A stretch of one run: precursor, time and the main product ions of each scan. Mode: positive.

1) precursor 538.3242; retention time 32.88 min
peak;mass/charge;Int.
1;167.937;11
2;477.365;100
3;478.503;5
4;505.158;6
5;520.745;11
6;521.356;15

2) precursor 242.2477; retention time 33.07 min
peak;mass/charge;Int.
1;116.087;15
2;119.106;9
3;152.177;4
4;153.175;8
5;154.192;5
6;156.041;5
7;156.966;7
8;165.192;3
9;168.109;9
10;171.197;7
11;182.084;9
12;183.087;4
13;195.944;7
14;201.050;7
15;208.261;7
16;214.199;17
17;215.122;15
18;225.225;100
19;226.266;21

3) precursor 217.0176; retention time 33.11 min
peak;mass/charge;Int.
1;81.111;6
2;88.016;5
3;111.109;9
4;114.110;13
5;128.979;9
6;146.037;13
7;147.148;23
8;154.975;57
9;156.096;9
10;157.147;100
11;163.184;13
12;171.091;18
13;173.081;83
14;175.107;34
15;176.042;12
16;199.132;47
17;200.073;25

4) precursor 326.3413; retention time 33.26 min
peak;mass/charge;Int.
1;97.134;5
2;174.982;4
3;228.250;16
4;249.279;4
5;251.022;21
6;267.324;100
7;308.259;19
8;309.207;8

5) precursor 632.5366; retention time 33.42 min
peak;mass/charge;Int.
1;143.878;1
2;164.871;1
3;184.073;1
4;265.061;1
5;348.053;1
6;363.277;1
7;364.277;2
8;365.282;2
9;443.773;1
10;475.395;1
11;476.403;6
12;477.408;9
13;478.412;3
14;502.417;1
15;503.424;1
16;518.405;2
17;519.407;15
18;520.409;14
19;617.516;1
20;632.535;100

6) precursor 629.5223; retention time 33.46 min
peak;mass/charge;Int.
1;363.321;4
2;364.350;3
3;431.382;11
4;475.467;13
5;476.457;17
6;487.497;4
7;517.451;56
8;518.475;100
9;543.557;11
10;558.662;3

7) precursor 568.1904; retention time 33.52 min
peak;mass/charge;Int.
1;371.113;47
2;483.222;3
3;507.429;10
4;508.610;7
5;510.730;4
6;518.286;8
7;519.193;100
8;519.839;7
9;549.590;5
10;550.704;14
11;551.633;11

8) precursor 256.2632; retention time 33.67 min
peak;mass/charge;Int.
1;88.117;7
2;114.092;7
3;116.093;5
4;135.120;5
5;144.180;9
6;144.927;7
7;150.120;5
8;171.100;7
9;172.148;8
10;181.131;9
11;193.205;7
12;196.200;8
13;197.122;4
14;200.208;5
15;200.967;12
16;220.134;26
17;221.142;25
18;238.173;45
19;239.300;100

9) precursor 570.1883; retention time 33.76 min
peak;mass/charge;Int.
1;316.208;5
2;371.175;8
3;372.195;6
4;373.186;18
5;451.379;5
6;471.405;3
7;485.272;3
8;505.026;4
9;509.496;4
10;513.034;5
11;514.402;3
12;519.233;3
13;520.566;6
14;521.245;100
15;528.351;3
16;535.403;4
17;536.648;3
18;538.758;3
19;551.552;11
20;552.681;19
21;553.472;42
22;561.947;9

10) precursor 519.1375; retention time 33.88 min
peak;mass/charge;Int.
1;125.075;4
2;187.095;3
3;280.995;73
4;298.996;15
5;378.179;3
6;432.358;5
7;434.236;9
8;459.251;10
9;463.380;9
10;474.482;5
11;475.560;4
12;483.511;3
13;500.504;5
14;501.453;34
15;503.083;100
16;510.536;4

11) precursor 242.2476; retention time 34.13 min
peak;mass/charge;Int.
1;80.871;8
2;102.055;24
3;113.078;4
4;121.098;10
5;126.029;3
6;137.155;8
7;143.074;18
8;159.112;8
9;164.084;5
10;183.190;23
11;184.002;30
12;200.155;19
13;206.145;35
14;207.194;5
15;209.125;17
16;210.125;32
17;224.127;100
18;225.147;73

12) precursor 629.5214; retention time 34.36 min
peak;mass/charge;Int.
1;363.274;2
2;431.337;18
3;461.335;2
4;475.400;7
5;487.399;3
6;517.397;35
7;543.461;7
8;557.477;1
9;614.499;1
10;629.522;100

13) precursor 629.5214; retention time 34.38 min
peak;mass/charge;Int.
1;364.344;4
2;431.409;23
3;461.398;6
4;475.462;6
5;487.449;9
6;517.470;100
7;518.447;3
8;543.552;15

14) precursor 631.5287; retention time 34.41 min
peak;mass/charge;Int.
1;431.334;1
2;432.339;4
3;433.344;2
4;462.336;1
5;475.401;1
6;476.403;3
7;477.405;1
8;517.396;1
9;518.400;13
10;519.402;13
11;544.465;2
12;545.469;3
13;616.513;1
14;631.529;100

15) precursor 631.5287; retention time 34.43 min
peak;mass/charge;Int.
1;363.288;4
2;364.377;4
3;365.283;5
4;431.446;8
5;432.397;18
6;433.429;15
7;462.480;8
8;475.458;12
9;476.439;14
10;477.463;8
11;488.558;5
12;489.570;6
13;517.507;12
14;518.485;100
15;519.442;97
16;520.393;5
17;544.655;15
18;545.514;12
19;614.459;3
20;615.591;4
21;631.528;9

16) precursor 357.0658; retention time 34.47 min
peak;mass/charge;Int.
1;114.910;1
2;117.069;1
3;128.954;2
4;144.162;1
5;184.206;5
6;212.237;4
7;216.231;1
8;229.961;1
9;266.997;4
10;267.998;1
11;268.996;15
12;285.010;6
13;286.009;5
14;287.006;23
15;310.292;1
16;338.373;2
17;339.354;1
18;341.035;2
19;357.067;100

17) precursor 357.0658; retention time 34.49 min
peak;mass/charge;Int.
1;109.096;11
2;137.149;9
3;245.198;8
4;259.246;8
5;265.296;22
6;267.116;24
7;268.076;9
8;269.118;100
9;270.951;8
10;271.930;10
11;273.315;8
12;285.119;12
13;287.012;46
14;294.126;7
15;295.305;12
16;299.273;8
17;301.354;15
18;313.190;8
19;315.188;19
20;339.314;57
21;340.297;8
22;348.740;15

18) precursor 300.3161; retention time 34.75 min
peak;mass/charge;Int.
1;98.138;3
2;142.098;4
3;145.060;3
4;171.004;3
5;184.203;4
6;199.183;2
7;200.170;4
8;202.215;4
9;203.088;2
10;214.174;4
11;215.198;2
12;227.164;6
13;229.155;3
14;230.192;5
15;240.168;6
16;244.240;4
17;258.285;3
18;265.244;2
19;271.261;3
20;282.265;25
21;283.108;24
22;300.312;100

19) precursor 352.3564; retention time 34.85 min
peak;mass/charge;Int.
1;88.064;100
2;109.068;14
3;135.083;8
4;156.150;16
5;170.167;21
6;184.166;31
7;198.145;51
8;212.176;31
9;222.179;8
10;226.230;25
11;240.275;24
12;247.288;44
13;254.222;55
14;260.177;8
15;265.305;36
16;267.021;11
17;268.299;30
18;282.295;36
19;296.342;44
20;316.357;10
21;334.408;55
22;335.240;25

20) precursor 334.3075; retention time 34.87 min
peak;mass/charge;Int.
1;81.110;8
2;97.062;7
3;126.988;4
4;129.982;4
5;136.964;5
6;139.982;3
7;165.846;5
8;167.019;4
9;171.018;14
10;222.274;10
11;250.040;24
12;261.172;7
13;278.167;5
14;292.198;8
15;316.310;100
16;317.342;50

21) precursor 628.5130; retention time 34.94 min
peak;mass/charge;Int.
1;364.330;4
2;431.422;26
3;461.412;7
4;475.503;11
5;487.475;9
6;517.473;100
7;543.516;18

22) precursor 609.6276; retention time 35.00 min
peak;mass/charge;Int.
1;128.953;22
2;149.044;8
3;155.159;6
4;184.073;13
5;189.048;6
6;221.084;21
7;266.831;6
8;266.998;9
9;281.052;14
10;285.009;17
11;299.061;9
12;312.326;13
13;355.070;100
14;463.827;6
15;475.008;7
16;553.301;8

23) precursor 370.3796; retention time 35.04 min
peak;mass/charge;Int.
1;310.382;4
2;314.371;3
3;329.103;10
4;352.403;100
5;353.367;14
6;355.092;29

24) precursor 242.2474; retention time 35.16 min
peak;mass/charge;Int.
1;99.922;5
2;125.025;8
3;136.969;12
4;140.119;10
5;182.184;8
6;183.176;9
7;185.072;6
8;189.085;18
9;196.212;9
10;197.217;17
11;199.098;15
12;200.030;4
13;210.086;4
14;213.941;10
15;215.167;8
16;224.214;70
17;225.163;100

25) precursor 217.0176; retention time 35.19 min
peak;mass/charge;Int.
1;111.095;21
2;155.036;75
3;157.172;63
4;161.163;5
5;172.183;7
6;173.069;100
7;198.085;19
8;199.088;68

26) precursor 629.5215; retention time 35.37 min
peak;mass/charge;Int.
1;363.274;3
2;364.280;2
3;431.336;16
4;432.340;14
5;461.332;2
6;462.338;2
7;475.399;11
8;476.402;8
9;487.401;2
10;488.403;2
11;501.410;1
12;517.397;26
13;518.400;33
14;543.462;5
15;544.464;7
16;556.467;1
17;557.473;2
18;615.501;2
19;629.521;100

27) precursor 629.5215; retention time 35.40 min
peak;mass/charge;Int.
1;364.309;5
2;431.351;16
3;432.359;20
4;462.418;5
5;475.517;8
6;476.463;6
7;487.492;5
8;488.474;7
9;517.440;48
10;518.440;100
11;519.500;7
12;543.601;7
13;544.538;16

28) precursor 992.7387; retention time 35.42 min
peak;mass/charge;Int.
1;241.071;8
2;259.164;10
3;277.139;62
4;295.159;69
5;333.288;21
6;351.271;34
7;369.272;23
8;489.499;15
9;507.362;9
10;515.376;37
11;517.416;16
12;533.474;18
13;535.414;49
14;543.470;11
15;553.477;16
16;561.482;13
17;627.546;73
18;645.500;100
19;663.458;27
20;811.669;10
21;829.631;9
22;975.738;10

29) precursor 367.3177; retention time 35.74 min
peak;mass/charge;Int.
1;95.012;8
2;97.124;4
3;109.026;9
4;111.038;10
5;123.036;8
6;125.046;14
7;137.078;6
8;149.142;11
9;153.136;6
10;177.170;6
11;191.184;15
12;211.223;5
13;255.280;9
14;291.349;8
15;297.312;7
16;307.295;9
17;309.135;27
18;311.314;8
19;321.368;7
20;331.407;31
21;340.180;9
22;349.334;100

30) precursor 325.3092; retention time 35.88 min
peak;mass/charge;Int.
1;95.085;13
2;97.101;8
3;109.101;11
4;111.116;4
5;123.117;7
6;137.132;4
7;253.252;17
8;271.263;91
9;325.307;100

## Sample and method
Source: Homo sapiens
Instrument: LTQ Orbitrap Velos
Sample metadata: time: 7 hours; method: lipidomics, positive mode; treatment: mock infection; material: Calu-3 2B4 cells
Dataset: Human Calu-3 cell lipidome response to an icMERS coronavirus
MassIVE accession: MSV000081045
